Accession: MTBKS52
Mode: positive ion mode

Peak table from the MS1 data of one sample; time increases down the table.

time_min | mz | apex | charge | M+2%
16.34 | 551.537 | 3.6e1 | - | -
16.34 | 584.604 | 3.6e1 | - | -
16.34 | 586.544 | 2.8e1 | - | -
16.34 | 542.570 | 2.0e1 | - | -
16.34 | 415.301 | 1.6e1 | - | -
16.34 | 483.468 | 1.5e1 | - | -
16.34 | 142.102 | 1.1e1 | - | -
16.35 | 621.611 | 4.2e1 | - | -
16.35 | 510.506 | 3.9e1 | 1 | -
16.35 | 443.343 | 2.6e1 | - | -
16.35 | 599.516 | 2.2e1 | - | -
16.35 | 734.727 | 2.1e1 | - | -
16.35 | 250.184 | 1.4e1 | - | -
16.35 | 414.280 | 1.0e1 | - | -
16.35 | 554.564 | 4.9e1 | - | -
16.35 | 595.604 | 4.1e1 | - | -
16.35 | 549.518 | 2.6e1 | - | -
16.35 | 659.608 | 2.4e1 | - | -
16.35 | 371.274 | 2.1e1 | - | -
16.35 | 480.449 | 1.9e1 | - | -
16.35 | 685.639 | 1.6e1 | - | -
16.36 | 672.638 | 4.2e1 | - | -
16.36 | 633.618 | 4.1e1 | - | -
16.36 | 561.515 | 2.6e1 | - | -
16.36 | 585.510 | 2.1e1 | - | -
16.37 | 588.549 | 4.8e1 | - | -
16.37 | 607.592 | 4.4e1 | - | -
16.37 | 690.688 | 3.8e1 | - | -
16.37 | 574.537 | 3.8e1 | - | -
16.37 | 565.558 | 3.5e1 | - | -
16.37 | 670.627 | 2.6e1 | - | -
16.37 | 539.545 | 2.4e1 | - | -
16.37 | 708.696 | 2.2e1 | - | -
16.37 | 473.351 | 2.0e1 | - | -
16.37 | 542.455 | 1.4e1 | - | -
16.37 | 105.957 | 1.2e1 | - | -
16.38 | 565.545 | 4.9e1 | - | -
16.38 | 635.639 | 4.3e1 | - | -
16.38 | 626.576 | 3.1e1 | - | -
16.38 | 385.301 | 2.9e1 | - | -
16.38 | 496.493 | 2.5e1 | - | -
16.38 | 102.132 | 2.4e1 | - | -
16.38 | 730.726 | 1.8e1 | - | -
16.38 | 702.551 | 1.5e1 | - | -
16.38 | 327.256 | 1.3e1 | - | -
16.39 | 660.639 | 4.4e1 | - | -
16.39 | 609.618 | 3.6e1 | - | -
16.39 | 522.502 | 2.9e1 | - | -
16.39 | 525.517 | 2.5e1 | - | -
16.39 | 413.280 | 2.4e1 | - | -
16.39 | 625.652 | 2.2e1 | - | -
16.39 | 527.530 | 2.0e1 | - | -
16.39 | 533.479 | 1.9e1 | - | -
16.40 | 623.619 | 4.4e1 | - | -
16.40 | 563.537 | 3.0e1 | - | -
16.40 | 665.655 | 2.4e1 | - | -
16.40 | 751.528 | 1.8e1 | - | -
16.40 | 335.282 | 1.5e1 | - | -
16.40 | 339.358 | 1.2e1 | - | -
16.41 | 548.512 | 3.7e1 | - | -
16.41 | 633.599 | 3.6e1 | - | -
16.41 | 510.500 | 3.1e1 | - | -
16.41 | 645.615 | 3.0e1 | - | -
16.41 | 651.656 | 2.8e1 | - | -
16.41 | 716.706 | 2.4e1 | - | -
16.41 | 441.357 | 2.4e1 | - | -
16.41 | 523.505 | 2.3e1 | - | -
16.41 | 530.462 | 1.8e1 | - | -
16.41 | 605.581 | 3.6e1 | - | -
16.41 | 357.269 | 3.4e1 | - | -
16.41 | 704.707 | 3.2e1 | - | -
16.41 | 217.107 | 2.4e1 | - | -
16.41 | 556.461 | 1.8e1 | - | -
16.41 | 429.321 | 1.6e1 | - | -
16.41 | 355.285 | 1.2e1 | - | -
16.42 | 146.985 | 4.1e1 | - | -
16.42 | 526.537 | 3.7e1 | - | -
16.42 | 139.990 | 3.2e1 | - | -
16.42 | 642.597 | 2.9e1 | - | -
16.42 | 549.516 | 2.8e1 | - | -
16.42 | 747.764 | 9.1e0 | - | -
16.43 | 552.553 | 5.1e1 | - | -
16.43 | 596.618 | 5.0e1 | - | -
16.43 | 588.542 | 4.4e1 | - | -
16.43 | 567.568 | 3.7e1 | - | -
16.43 | 686.634 | 2.8e1 | - | -
16.43 | 182.971 | 1.7e1 | - | -
16.44 | 662.643 | 4.8e1 | 1 | -
16.44 | 593.578 | 4.4e1 | - | -
16.44 | 630.599 | 4.2e1 | - | -
16.44 | 524.521 | 3.9e1 | - | -
16.44 | 644.615 | 3.7e1 | - | -
16.44 | 484.493 | 1.7e1 | - | -
16.44 | 438.397 | 1.6e1 | - | -
16.44 | 149.025 | 1.1e1 | - | -
16.45 | 648.651 | 4.8e1 | - | -
16.45 | 562.539 | 4.2e1 | - | -
16.45 | 643.588 | 3.3e1 | - | -
16.45 | 508.490 | 2.9e1 | - | -
16.45 | 313.241 | 2.9e1 | - | -
16.45 | 683.625 | 2.9e1 | - | -
16.45 | 528.420 | 1.8e1 | - | -
16.45 | 410.358 | 1.4e1 | - | -
16.46 | 602.569 | 5.2e1 | - | -
16.46 | 548.523 | 3.4e1 | - | -
16.46 | 641.583 | 2.2e1 | - | -
16.46 | 793.572 | 2.2e1 | - | -
16.46 | 579.568 | 4.7e1 | - | -
16.46 | 704.699 | 3.4e1 | - | -
16.46 | 669.617 | 2.4e1 | - | -
16.47 | 602.559 | 4.0e1 | - | -
16.47 | 415.306 | 1.8e1 | - | -
16.48 | 560.510 | 3.7e1 | - | -
16.48 | 589.549 | 3.3e1 | - | -
16.48 | 551.530 | 3.1e1 | - | -
16.48 | 535.504 | 2.5e1 | - | -
16.48 | 494.472 | 2.3e1 | - | -
16.48 | 597.632 | 2.3e1 | - | -
16.48 | 639.578 | 2.2e1 | - | -
16.48 | 569.582 | 2.2e1 | - | -
16.48 | 555.570 | 2.1e1 | - | -
16.48 | 927.261 | 1.5e1 | - | -
16.48 | 514.546 | 1.4e1 | - | -
16.49 | 660.646 | 4.8e1 | - | -
16.49 | 664.672 | 4.4e1 | - | -
16.49 | 406.336 | 4.3e1 | - | -
16.49 | 624.644 | 4.3e1 | - | -
16.49 | 645.603 | 3.0e1 | - | -
16.49 | 744.591 | 2.9e1 | - | -
16.49 | 520.485 | 2.6e1 | - | -
16.49 | 139.991 | 2.5e1 | - | -
16.49 | 507.471 | 1.8e1 | - | -
16.49 | 749.540 | 1.6e1 | - | -
16.49 | 124.088 | 1.5e1 | - | -
16.49 | 102.097 | 1.4e1 | - | -
16.50 | 611.186 | 2.7e1 | - | -
16.50 | 750.535 | 2.6e1 | - | -
16.50 | 498.500 | 2.0e1 | - | -
16.50 | 440.366 | 1.8e1 | - | -
16.50 | 570.475 | 1.6e1 | - | -
16.51 | 595.591 | 3.9e1 | - | -
16.51 | 603.562 | 3.6e1 | - | -
16.51 | 670.620 | 2.9e1 | - | -
16.51 | 720.721 | 2.8e1 | - | -
16.51 | 702.686 | 2.7e1 | - | -
16.51 | 716.696 | 1.8e1 | - | -
16.51 | 473.348 | 1.8e1 | - | -
16.51 | 397.331 | 1.7e1 | - | -
16.51 | 147.935 | 1.6e1 | - | -
16.51 | 928.261 | 1.0e1 | - | -
16.51 | 667.717 | 1.0e1 | - | -
16.51 | 753.476 | 9.1e0 | - | -
16.52 | 565.553 | 3.9e1 | - | -
16.52 | 522.503 | 3.3e1 | - | -
16.52 | 575.530 | 3.0e1 | - | -
16.52 | 570.584 | 2.8e1 | - | -
16.52 | 523.498 | 2.7e1 | - | -
16.52 | 512.526 | 2.5e1 | - | -
16.52 | 537.510 | 2.5e1 | - | -
16.52 | 714.680 | 2.1e1 | - | -
16.52 | 489.352 | 1.8e1 | - | -
16.52 | 708.503 | 1.4e1 | - | -
16.52 | 778.714 | 1.1e1 | - | -
16.52 | 562.527 | 4.3e1 | - | -
16.52 | 656.571 | 3.9e1 | - | -
16.52 | 607.604 | 3.9e1 | - | -
16.52 | 629.583 | 3.0e1 | - | -
16.52 | 217.106 | 2.9e1 | - | -
16.52 | 764.541 | 1.7e1 | - | -
16.52 | 484.486 | 1.6e1 | - | -
16.52 | 380.340 | 1.2e1 | - | -
16.52 | 450.390 | 9.9e0 | - | -
16.53 | 568.582 | 4.5e1 | - | -
16.53 | 574.528 | 3.4e1 | - | -
16.53 | 520.479 | 3.0e1 | - | -
16.53 | 413.275 | 2.6e1 | - | -
16.53 | 217.112 | 2.6e1 | - | -
16.53 | 445.317 | 2.5e1 | - | -
16.53 | 612.192 | 2.4e1 | 1 | -
16.53 | 585.512 | 2.0e1 | - | -
16.54 | 692.706 | 2.9e1 | - | -
16.54 | 547.507 | 2.1e1 | - | -
16.54 | 705.696 | 1.7e1 | - | -
16.54 | 170.102 | 1.3e1 | - | -
16.55 | 182.191 | 4.4e1 | - | -
16.55 | 617.579 | 4.1e1 | - | -
16.55 | 690.675 | 4.0e1 | - | -
16.55 | 526.530 | 3.6e1 | - | -
16.55 | 601.536 | 3.2e1 | - | -
16.55 | 399.310 | 2.2e1 | - | -
16.55 | 493.458 | 1.7e1 | - | -
16.56 | 610.193 | 5.0e1 | - | -
16.56 | 616.576 | 4.0e1 | - | -
16.56 | 678.678 | 3.9e1 | - | -
16.56 | 635.629 | 3.7e1 | - | -
16.56 | 563.530 | 3.1e1 | - | -
16.56 | 613.541 | 2.7e1 | - | -
16.56 | 549.520 | 2.6e1 | - | -
16.56 | 184.988 | 2.4e1 | - | -
16.56 | 454.363 | 1.2e1 | - | -
